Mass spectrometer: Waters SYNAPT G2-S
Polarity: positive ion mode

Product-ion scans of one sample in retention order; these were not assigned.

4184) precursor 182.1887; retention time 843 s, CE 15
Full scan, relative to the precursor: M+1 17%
81.048 / 100
83.085 / 56
83.091 / 87
93.061 / 48
109.080 / 58
125.105 / 44
155.118 / 35
165.102 / 52
168.063 / 74
182.186 / 63

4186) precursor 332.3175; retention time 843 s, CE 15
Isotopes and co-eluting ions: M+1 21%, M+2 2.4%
52.053 / 4
69.053 / 8
91.057 / 20
119.087 / 2
212.204 / 3
222.771 / 9
240.262 / 48
241.267 / 13
248.806 / 3
310.075 / 3
332.319 / 100

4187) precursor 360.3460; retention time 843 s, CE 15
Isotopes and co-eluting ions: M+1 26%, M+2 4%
91.056 / 10
117.998 / 2
153.964 / 3
195.094 / 2
198.911 / 2
215.083 / 2
268.289 / 37
268.299 / 7
269.295 / 6
300.950 / 2
322.057 / 2
323.093 / 4
346.194 / 2
360.346 / 100

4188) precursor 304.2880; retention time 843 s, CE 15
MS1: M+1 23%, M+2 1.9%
90.051 / 6
91.057 / 27
92.057 / 5
112.114 / 3
121.100 / 2
189.142 / 2
199.058 / 2
212.232 / 49
213.235 / 6
213.239 / 3
214.756 / 7
267.984 / 2
304.289 / 100

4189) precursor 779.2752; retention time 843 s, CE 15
84.047 / 23
363.310 / 50
516.080 / 23
577.053 / 77
607.329 / 38
641.341 / 26
676.039 / 25
700.069 / 23
710.755 / 100
726.801 / 63
732.532 / 44
752.846 / 73
759.425 / 51
770.372 / 50

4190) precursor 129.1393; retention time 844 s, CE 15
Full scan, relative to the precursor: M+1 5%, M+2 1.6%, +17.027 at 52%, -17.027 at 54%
92.350 / 27
94.069 / 29
112.114 / 55
118.455 / 100

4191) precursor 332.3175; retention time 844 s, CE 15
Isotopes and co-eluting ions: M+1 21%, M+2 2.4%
91.057 / 21
240.262 / 56
241.266 / 9
332.318 / 100

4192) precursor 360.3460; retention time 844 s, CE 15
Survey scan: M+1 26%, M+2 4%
58.069 / 3
91.057 / 19
176.079 / 5
195.085 / 2
230.800 / 3
238.209 / 3
254.240 / 4
268.291 / 46
269.294 / 12
270.229 / 2
324.256 / 2
328.106 / 2
344.237 / 5
360.347 / 100

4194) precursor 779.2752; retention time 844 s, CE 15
120.082 / 50
169.097 / 45
297.678 / 49
473.359 / 45
550.705 / 51
566.730 / 47
612.352 / 55
678.319 / 46
682.585 / 70
686.967 / 68
694.905 / 45
761.704 / 100
772.108 / 54
772.539 / 55

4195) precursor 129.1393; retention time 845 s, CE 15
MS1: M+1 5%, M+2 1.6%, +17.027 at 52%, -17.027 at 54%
112.113 / 100

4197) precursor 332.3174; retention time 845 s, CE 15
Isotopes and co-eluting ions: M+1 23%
58.940 / 3
68.062 / 2
91.057 / 18
91.997 / 2
197.852 / 2
214.944 / 4
240.262 / 44
241.126 / 3
241.264 / 5
241.269 / 2
243.208 / 2
281.846 / 2
286.707 / 3
332.318 / 100

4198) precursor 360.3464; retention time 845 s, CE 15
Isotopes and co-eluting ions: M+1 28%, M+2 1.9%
91.056 / 9
92.060 / 3
214.254 / 6
265.856 / 2
268.234 / 3
268.291 / 48
269.294 / 11
300.094 / 4
302.987 / 3
351.722 / 4
360.346 / 100

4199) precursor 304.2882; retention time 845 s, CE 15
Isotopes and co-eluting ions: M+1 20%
91.055 / 10
91.061 / 4
149.026 / 7
153.099 / 6
161.111 / 9
212.233 / 78
213.236 / 11
214.238 / 5
230.243 / 5
240.125 / 5
260.162 / 6
271.218 / 5
286.153 / 5
304.289 / 100

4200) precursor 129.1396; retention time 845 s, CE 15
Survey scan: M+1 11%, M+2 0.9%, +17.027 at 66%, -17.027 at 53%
110.855 / 100
113.110 / 66

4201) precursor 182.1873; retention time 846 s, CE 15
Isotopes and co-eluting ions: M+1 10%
95.970 / 31
124.075 / 44
124.974 / 33
136.087 / 29
168.044 / 100
182.183 / 42

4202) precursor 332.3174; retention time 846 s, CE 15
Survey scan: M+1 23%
91.057 / 22
92.059 / 3
240.262 / 44
241.266 / 8
332.318 / 100

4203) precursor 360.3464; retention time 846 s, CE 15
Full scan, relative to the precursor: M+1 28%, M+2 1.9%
91.056 / 11
268.293 / 42
269.292 / 10
270.234 / 2
302.936 / 2
339.191 / 3
360.346 / 100

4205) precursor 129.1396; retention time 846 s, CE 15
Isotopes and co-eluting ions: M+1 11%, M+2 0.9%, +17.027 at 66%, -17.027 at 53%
50.869 / 20
112.114 / 100

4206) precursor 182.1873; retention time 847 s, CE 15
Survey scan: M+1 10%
100.113 / 43
123.078 / 46
136.073 / 43
143.087 / 25
148.119 / 100
165.102 / 31
168.048 / 67

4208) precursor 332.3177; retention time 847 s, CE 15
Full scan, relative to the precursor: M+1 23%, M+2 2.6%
50.974 / 10
63.902 / 4
86.083 / 4
91.057 / 24
96.869 / 3
158.073 / 3
170.007 / 3
195.220 / 3
240.262 / 61
241.266 / 7
277.798 / 3
288.843 / 3
308.744 / 2
332.318 / 100

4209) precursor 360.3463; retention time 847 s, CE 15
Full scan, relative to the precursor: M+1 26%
58.068 / 1
71.986 / 3
91.057 / 12
104.008 / 20
115.089 / 2
196.870 / 4
268.290 / 33
269.292 / 9
269.299 / 2
270.805 / 2
279.876 / 2
319.233 / 7
342.192 / 3
360.348 / 100

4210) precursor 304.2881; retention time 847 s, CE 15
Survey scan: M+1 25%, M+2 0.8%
91.057 / 37
92.061 / 11
105.072 / 4
107.088 / 4
117.068 / 6
124.015 / 15
141.068 / 5
175.074 / 7
203.084 / 4
212.233 / 88
213.233 / 10
228.919 / 5
247.130 / 7
304.288 / 100

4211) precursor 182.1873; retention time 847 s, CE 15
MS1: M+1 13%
80.053 / 16
125.070 / 23
137.109 / 14
141.102 / 22
147.853 / 26
150.036 / 16
182.184 / 63
182.189 / 100

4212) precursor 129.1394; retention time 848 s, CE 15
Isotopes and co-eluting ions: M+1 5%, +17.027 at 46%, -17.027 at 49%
58.147 / 55
58.742 / 40
63.265 / 65
64.492 / 55
76.112 / 65
84.084 / 100

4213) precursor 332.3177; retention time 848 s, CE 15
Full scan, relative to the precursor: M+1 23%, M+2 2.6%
91.057 / 19
240.262 / 44
241.262 / 5
332.318 / 100

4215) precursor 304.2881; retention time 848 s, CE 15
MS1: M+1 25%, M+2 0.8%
91.055 / 17
145.131 / 4
151.020 / 7
212.232 / 91
217.924 / 14
222.930 / 4
257.197 / 5
287.074 / 6
294.940 / 25
304.288 / 100

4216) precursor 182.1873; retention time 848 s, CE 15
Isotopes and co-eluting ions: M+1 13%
74.270 / 40
150.303 / 34
182.188 / 100

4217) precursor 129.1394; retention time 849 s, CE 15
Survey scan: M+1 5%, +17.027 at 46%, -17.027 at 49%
64.484 / 94
70.124 / 100
78.239 / 34
83.498 / 62
98.237 / 32
111.094 / 49

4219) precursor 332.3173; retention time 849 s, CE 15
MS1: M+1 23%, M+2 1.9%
65.043 / 3
70.959 / 2
80.977 / 4
81.896 / 5
88.099 / 5
91.057 / 21
92.059 / 5
120.835 / 4
181.790 / 4
227.952 / 3
240.262 / 49
241.265 / 11
305.905 / 5
332.318 / 100

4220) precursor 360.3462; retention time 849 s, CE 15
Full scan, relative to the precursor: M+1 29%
91.057 / 10
140.867 / 12
170.022 / 11
194.835 / 3
233.111 / 2
242.166 / 2
268.291 / 44
269.295 / 7
270.301 / 5
285.796 / 6
300.194 / 2
311.191 / 3
360.347 / 100

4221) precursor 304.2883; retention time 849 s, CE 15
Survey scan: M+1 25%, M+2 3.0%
91.057 / 33
92.057 / 5
121.039 / 6
127.054 / 5
191.053 / 7
211.142 / 8
212.231 / 38
212.239 / 7
214.238 / 6
253.824 / 88
253.848 / 5
261.036 / 10
270.135 / 7
304.287 / 100

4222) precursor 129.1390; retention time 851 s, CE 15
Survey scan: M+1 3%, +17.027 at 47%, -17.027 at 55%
95.063 / 100
98.097 / 62

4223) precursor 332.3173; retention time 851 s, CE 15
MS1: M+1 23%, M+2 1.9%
91.057 / 19
240.262 / 56
241.265 / 10
242.268 / 3
332.318 / 100

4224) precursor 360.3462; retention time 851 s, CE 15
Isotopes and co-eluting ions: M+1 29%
58.069 / 7
91.056 / 13
91.061 / 3
92.059 / 4
254.237 / 6
268.292 / 66
269.053 / 3
269.292 / 13
269.299 / 5
270.300 / 6
360.348 / 100

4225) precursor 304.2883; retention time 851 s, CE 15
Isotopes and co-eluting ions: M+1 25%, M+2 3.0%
91.057 / 38
109.067 / 4
179.137 / 6
188.771 / 3
212.232 / 43
213.121 / 3
213.234 / 11
213.241 / 7
217.112 / 2
218.099 / 6
231.104 / 3
233.147 / 4
289.219 / 3
304.289 / 100

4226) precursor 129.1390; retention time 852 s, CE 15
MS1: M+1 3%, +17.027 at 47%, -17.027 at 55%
84.170 / 54
112.115 / 100

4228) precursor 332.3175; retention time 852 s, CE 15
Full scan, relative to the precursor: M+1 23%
57.084 / 7
73.107 / 8
80.978 / 5
88.049 / 4
91.057 / 19
104.968 / 7
119.075 / 4
123.044 / 4
131.108 / 5
223.029 / 4
240.263 / 57
241.265 / 9
321.958 / 9
332.319 / 100

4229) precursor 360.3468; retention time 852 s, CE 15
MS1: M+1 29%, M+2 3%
58.068 / 3
91.055 / 13
91.058 / 9
106.066 / 3
116.072 / 4
268.290 / 52
269.290 / 6
270.230 / 3
270.295 / 2
312.030 / 3
312.760 / 2
320.186 / 2
320.323 / 8
360.347 / 100

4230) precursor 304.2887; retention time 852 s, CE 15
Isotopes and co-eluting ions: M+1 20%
66.045 / 3
91.057 / 24
92.062 / 2
150.935 / 2
178.963 / 2
211.142 / 4
212.233 / 34
213.239 / 2
214.238 / 2
233.111 / 2
235.220 / 42
260.232 / 2
289.207 / 2
304.289 / 100

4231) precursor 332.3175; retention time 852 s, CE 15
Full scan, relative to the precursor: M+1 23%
91.057 / 19
240.262 / 43
241.266 / 11
265.089 / 3
332.318 / 100

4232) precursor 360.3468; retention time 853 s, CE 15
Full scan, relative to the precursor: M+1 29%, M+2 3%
72.084 / 3
91.056 / 13
125.084 / 2
176.077 / 2
191.171 / 2
204.110 / 1
213.083 / 3
255.235 / 2
268.291 / 32
269.295 / 14
276.090 / 10
280.221 / 2
312.192 / 2
360.347 / 100

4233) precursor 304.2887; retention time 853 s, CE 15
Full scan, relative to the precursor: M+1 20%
79.056 / 6
86.062 / 7
91.056 / 34
109.041 / 9
124.079 / 6
212.235 / 91
213.232 / 6
213.240 / 7
237.153 / 4
244.910 / 12
250.979 / 5
288.061 / 12
289.211 / 8
304.289 / 100

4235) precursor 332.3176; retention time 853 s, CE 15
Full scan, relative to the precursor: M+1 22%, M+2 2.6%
51.904 / 5
60.024 / 4
60.080 / 5
83.061 / 2
91.057 / 17
153.106 / 3
155.135 / 4
159.209 / 3
240.263 / 53
241.265 / 9
332.317 / 100

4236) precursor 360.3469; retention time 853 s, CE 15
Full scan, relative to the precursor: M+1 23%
83.053 / 2
91.057 / 20
137.114 / 2
156.118 / 2
176.138 / 3
178.889 / 2
238.249 / 2
256.086 / 2
268.292 / 37
269.291 / 4
296.748 / 2
306.222 / 2
351.960 / 2
360.345 / 100

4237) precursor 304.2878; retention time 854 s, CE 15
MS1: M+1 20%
58.070 / 6
88.091 / 9
89.111 / 8
91.057 / 46
92.059 / 4
169.006 / 5
201.816 / 8
212.231 / 47
213.234 / 5
225.933 / 5
251.118 / 6
258.967 / 11
300.265 / 5
304.290 / 100

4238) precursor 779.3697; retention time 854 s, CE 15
388.289 / 75
459.060 / 35
460.142 / 33
518.078 / 41
555.173 / 42
590.636 / 100
647.626 / 27
726.578 / 48
754.250 / 27
761.410 / 27
761.644 / 48
761.872 / 44
771.283 / 46
776.728 / 80

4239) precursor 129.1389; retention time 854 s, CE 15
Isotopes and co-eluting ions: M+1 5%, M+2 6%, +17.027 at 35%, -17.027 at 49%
52.935 / 61
52.976 / 31
53.891 / 35
86.398 / 100

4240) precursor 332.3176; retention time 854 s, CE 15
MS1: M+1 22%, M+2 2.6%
91.057 / 17
94.112 / 2
240.262 / 57
241.266 / 10
332.318 / 100

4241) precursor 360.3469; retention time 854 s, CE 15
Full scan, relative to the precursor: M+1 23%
69.057 / 3
91.056 / 13
92.060 / 2
129.136 / 2
217.902 / 7
268.290 / 54
269.293 / 21
343.860 / 3
345.240 / 2
360.347 / 100

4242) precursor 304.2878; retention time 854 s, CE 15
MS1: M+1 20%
58.069 / 3
91.057 / 17
92.062 / 3
174.137 / 3
175.087 / 5
203.090 / 3
212.229 / 23
212.235 / 13
213.238 / 9
235.124 / 4
258.177 / 4
270.069 / 3
271.107 / 5
304.288 / 100

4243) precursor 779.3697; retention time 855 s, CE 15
136.080 / 20
272.111 / 41
411.183 / 21
551.568 / 32
594.054 / 29
602.958 / 28
640.884 / 100
679.011 / 25
684.898 / 22
717.093 / 22
730.116 / 21
743.673 / 73
757.334 / 20
766.910 / 28

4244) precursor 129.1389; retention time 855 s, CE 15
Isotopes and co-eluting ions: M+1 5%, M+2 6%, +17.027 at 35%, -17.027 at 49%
63.561 / 100

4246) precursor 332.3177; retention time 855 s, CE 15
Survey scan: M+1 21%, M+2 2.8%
54.066 / 5
91.057 / 26
91.979 / 4
110.020 / 4
144.994 / 4
146.913 / 3
155.949 / 3
161.092 / 7
223.911 / 7
231.928 / 4
239.917 / 3
240.262 / 56
241.265 / 5
332.318 / 100

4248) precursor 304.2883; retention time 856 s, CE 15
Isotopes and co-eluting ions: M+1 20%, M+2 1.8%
91.056 / 32
112.114 / 5
113.052 / 8
117.039 / 5
180.049 / 11
185.148 / 4
212.146 / 5
212.233 / 33
212.238 / 9
223.119 / 5
238.883 / 9
273.018 / 10
289.219 / 4
304.288 / 100

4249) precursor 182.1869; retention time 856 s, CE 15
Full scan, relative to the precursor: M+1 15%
96.081 / 14
96.477 / 13
137.832 / 35
182.186 / 100

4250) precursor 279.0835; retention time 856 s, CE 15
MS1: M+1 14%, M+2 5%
77.045 / 6
123.092 / 8
140.939 / 6
171.034 / 7
173.048 / 9
173.052 / 11
180.898 / 7
201.043 / 100
202.043 / 17
202.047 / 19
203.051 / 10
220.906 / 6
237.736 / 4
279.082 / 74

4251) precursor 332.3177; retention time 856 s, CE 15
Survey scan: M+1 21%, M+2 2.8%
58.069 / 2
91.057 / 18
92.060 / 3
240.262 / 55
241.265 / 12
332.317 / 100

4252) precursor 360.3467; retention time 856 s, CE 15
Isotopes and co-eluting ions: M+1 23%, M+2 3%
91.057 / 13
119.086 / 2
198.025 / 2
207.142 / 3
253.099 / 3
268.290 / 37
269.293 / 14
270.229 / 2
270.236 / 2
270.300 / 5
270.307 / 2
324.970 / 2
325.086 / 5
360.347 / 100

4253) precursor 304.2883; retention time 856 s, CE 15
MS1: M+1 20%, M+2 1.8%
91.059 / 24
92.059 / 9
148.111 / 8
155.084 / 5
191.087 / 9
212.232 / 100
213.232 / 7
213.236 / 13
233.105 / 5
261.220 / 7
289.222 / 7
304.286 / 74

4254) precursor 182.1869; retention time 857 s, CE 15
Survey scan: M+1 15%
55.057 / 96
93.060 / 100
101.991 / 52
154.131 / 67

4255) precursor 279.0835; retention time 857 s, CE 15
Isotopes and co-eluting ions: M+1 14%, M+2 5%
58.966 / 10
112.108 / 10
128.064 / 47
148.084 / 22
154.080 / 14
165.038 / 14
170.108 / 10
191.880 / 21
200.904 / 18
201.040 / 100
201.045 / 70
202.042 / 10
202.048 / 34
279.084 / 86

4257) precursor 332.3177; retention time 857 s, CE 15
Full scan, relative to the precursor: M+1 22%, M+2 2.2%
56.914 / 6
60.979 / 12
67.979 / 3
91.057 / 30
213.846 / 4
229.161 / 5
240.262 / 78
241.265 / 11
241.273 / 4
296.300 / 3
332.318 / 100

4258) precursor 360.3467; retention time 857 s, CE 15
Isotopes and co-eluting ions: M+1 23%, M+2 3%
91.057 / 14
107.131 / 7
135.115 / 2
143.084 / 3
170.096 / 2
198.988 / 4
260.924 / 3
268.291 / 35
269.294 / 10
307.158 / 3
318.063 / 3
323.865 / 3
328.973 / 3
360.346 / 100

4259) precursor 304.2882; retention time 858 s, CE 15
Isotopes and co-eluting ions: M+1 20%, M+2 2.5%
91.057 / 35
93.091 / 8
127.091 / 6
145.097 / 4
162.089 / 5
197.102 / 5
212.234 / 100
213.237 / 10
263.266 / 11
286.160 / 6
287.117 / 5
300.336 / 4
304.288 / 87

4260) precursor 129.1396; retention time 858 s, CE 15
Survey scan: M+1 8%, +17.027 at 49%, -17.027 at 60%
74.613 / 81
112.115 / 100

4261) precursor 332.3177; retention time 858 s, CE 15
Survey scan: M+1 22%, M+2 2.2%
91.057 / 16
240.262 / 44
241.264 / 8
241.271 / 2
332.317 / 100

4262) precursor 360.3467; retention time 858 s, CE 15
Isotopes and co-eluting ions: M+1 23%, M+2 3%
91.056 / 11
142.110 / 2
212.230 / 4
212.847 / 3
268.290 / 36
268.865 / 2
269.289 / 6
269.296 / 4
270.237 / 2
302.132 / 2
324.089 / 2
360.345 / 100

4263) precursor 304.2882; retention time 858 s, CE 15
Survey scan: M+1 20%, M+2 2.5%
91.052 / 5
91.058 / 21
119.160 / 4
121.076 / 2
144.083 / 3
158.983 / 2
163.148 / 3
166.083 / 3
187.095 / 5
212.233 / 33
213.233 / 8
240.938 / 4
248.083 / 3
304.289 / 100

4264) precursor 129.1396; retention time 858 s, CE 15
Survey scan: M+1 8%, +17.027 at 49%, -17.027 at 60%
102.037 / 38
108.081 / 100
110.074 / 79
112.113 / 77

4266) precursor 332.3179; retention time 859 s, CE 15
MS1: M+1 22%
50.949 / 4
52.910 / 6
77.085 / 4
84.912 / 4
91.057 / 20
105.888 / 3
117.844 / 3
146.134 / 4
164.919 / 3
240.263 / 52
241.265 / 8
262.317 / 3
332.318 / 100

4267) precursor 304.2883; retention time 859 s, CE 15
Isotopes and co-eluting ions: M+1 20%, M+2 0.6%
89.109 / 14
91.056 / 36
91.060 / 7
112.089 / 4
119.161 / 4
134.094 / 3
153.102 / 3
200.060 / 5
206.088 / 3
210.932 / 3
212.232 / 38
214.173 / 3
258.862 / 4
304.289 / 100

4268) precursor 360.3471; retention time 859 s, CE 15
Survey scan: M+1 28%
91.057 / 18
129.142 / 3
172.213 / 7
194.113 / 3
214.160 / 3
268.292 / 57
269.294 / 5
347.216 / 4
360.347 / 100

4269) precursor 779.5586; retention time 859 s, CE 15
206.914 / 72
207.043 / 93
412.937 / 78
449.423 / 70
521.278 / 52
561.751 / 48
573.304 / 65
661.362 / 100
713.911 / 66
726.378 / 43
726.785 / 70
761.882 / 52
763.652 / 50
763.861 / 71

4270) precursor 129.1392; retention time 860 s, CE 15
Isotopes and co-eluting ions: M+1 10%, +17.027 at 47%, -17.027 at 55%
81.725 / 100
97.176 / 89

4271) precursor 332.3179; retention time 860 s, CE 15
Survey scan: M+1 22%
91.057 / 24
240.262 / 44
241.264 / 7
241.269 / 4
332.318 / 100

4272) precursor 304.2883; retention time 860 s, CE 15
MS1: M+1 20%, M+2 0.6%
91.056 / 47
92.058 / 6
128.072 / 3
129.140 / 4
212.232 / 60
213.233 / 3
213.240 / 5
233.148 / 3
262.212 / 8
272.962 / 4
285.953 / 3
288.045 / 4
290.051 / 7
304.289 / 100

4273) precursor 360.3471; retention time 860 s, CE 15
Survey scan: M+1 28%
91.057 / 22
92.060 / 5
127.094 / 2
127.108 / 2
166.102 / 3
229.111 / 2
253.935 / 37
267.904 / 3
268.290 / 47
269.294 / 12
270.301 / 5
278.188 / 2
346.193 / 2
360.347 / 100

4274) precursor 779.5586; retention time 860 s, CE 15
84.084 / 57
129.067 / 30
257.115 / 31
344.148 / 30
441.053 / 86
550.735 / 54
563.970 / 66
585.435 / 53
640.317 / 31
643.347 / 29
730.217 / 32
738.800 / 100
761.693 / 45
779.559 / 50

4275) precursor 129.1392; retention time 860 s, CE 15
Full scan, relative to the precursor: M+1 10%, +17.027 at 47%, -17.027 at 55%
84.084 / 33
96.994 / 30
100.880 / 100
117.835 / 26

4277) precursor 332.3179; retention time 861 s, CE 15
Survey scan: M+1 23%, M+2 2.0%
77.963 / 3
91.057 / 20
92.061 / 3
105.972 / 3
116.109 / 7
161.889 / 4
167.060 / 2
207.226 / 3
240.261 / 57
241.265 / 14
332.318 / 100

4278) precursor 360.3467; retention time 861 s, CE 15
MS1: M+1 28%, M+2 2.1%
58.068 / 4
91.057 / 32
165.066 / 2
209.042 / 3
216.881 / 2
243.915 / 2
266.909 / 2
268.290 / 40
268.821 / 8
269.289 / 6
269.301 / 3
315.329 / 4
344.158 / 3
360.348 / 100

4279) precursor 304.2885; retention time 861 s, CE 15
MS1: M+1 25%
58.068 / 10
91.056 / 32
92.055 / 7
141.059 / 6
156.151 / 5
175.137 / 5
180.066 / 10
195.094 / 7
195.141 / 5
212.233 / 100
213.231 / 15
223.941 / 5
288.697 / 8
304.289 / 93

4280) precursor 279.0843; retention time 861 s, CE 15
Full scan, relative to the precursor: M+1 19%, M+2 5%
84.084 / 6
95.006 / 8
171.035 / 7
171.148 / 9
174.051 / 10
179.125 / 12
192.224 / 9
200.193 / 9
201.043 / 73
218.750 / 8
219.065 / 10
221.015 / 7
264.203 / 7
279.084 / 100

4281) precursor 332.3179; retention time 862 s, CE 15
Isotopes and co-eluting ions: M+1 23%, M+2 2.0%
91.057 / 21
92.059 / 2
240.262 / 53
241.266 / 12
332.318 / 100

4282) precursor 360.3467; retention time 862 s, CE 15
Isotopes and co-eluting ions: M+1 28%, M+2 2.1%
66.046 / 3
91.057 / 26
206.173 / 3
268.292 / 53
269.286 / 2
269.296 / 10
270.234 / 5
305.145 / 3
344.288 / 2
360.346 / 100

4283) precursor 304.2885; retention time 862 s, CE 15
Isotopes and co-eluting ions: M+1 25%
67.059 / 4
91.057 / 21
92.058 / 4
109.091 / 7
203.924 / 5
211.218 / 4
212.233 / 67
213.238 / 34
219.146 / 4
260.094 / 3
270.049 / 3
282.148 / 3
290.098 / 3
304.288 / 100

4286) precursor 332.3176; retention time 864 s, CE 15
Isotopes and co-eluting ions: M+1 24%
84.022 / 4
89.070 / 4
91.057 / 18
98.077 / 4
118.083 / 4
176.158 / 4
212.978 / 7
214.125 / 8
240.262 / 49
241.265 / 15
243.932 / 4
298.834 / 4
299.050 / 4
332.318 / 100

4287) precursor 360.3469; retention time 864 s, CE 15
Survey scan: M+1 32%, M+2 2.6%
91.057 / 14
170.886 / 16
211.088 / 3
228.143 / 2
254.241 / 2
268.291 / 44
269.295 / 9
314.202 / 2
336.720 / 3
360.348 / 100

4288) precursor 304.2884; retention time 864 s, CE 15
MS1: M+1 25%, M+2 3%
91.057 / 27
113.117 / 5
144.083 / 8
194.847 / 4
212.233 / 68
213.234 / 16
218.231 / 36
247.918 / 4
252.996 / 15
258.176 / 10
291.972 / 44
304.289 / 100

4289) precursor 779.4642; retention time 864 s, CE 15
186.122 / 29
251.143 / 28
265.744 / 36
411.442 / 38
415.689 / 75
460.190 / 100
487.906 / 90
489.665 / 43
635.332 / 31
684.036 / 34
684.117 / 33
758.542 / 44
761.199 / 49
772.423 / 29

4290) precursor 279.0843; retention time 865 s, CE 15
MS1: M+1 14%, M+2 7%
95.007 / 7
121.101 / 8
132.881 / 100
149.132 / 7
173.050 / 9
183.036 / 7
184.147 / 11
185.090 / 8
201.041 / 34
201.046 / 36
202.043 / 16
202.048 / 8
215.079 / 9
279.084 / 76
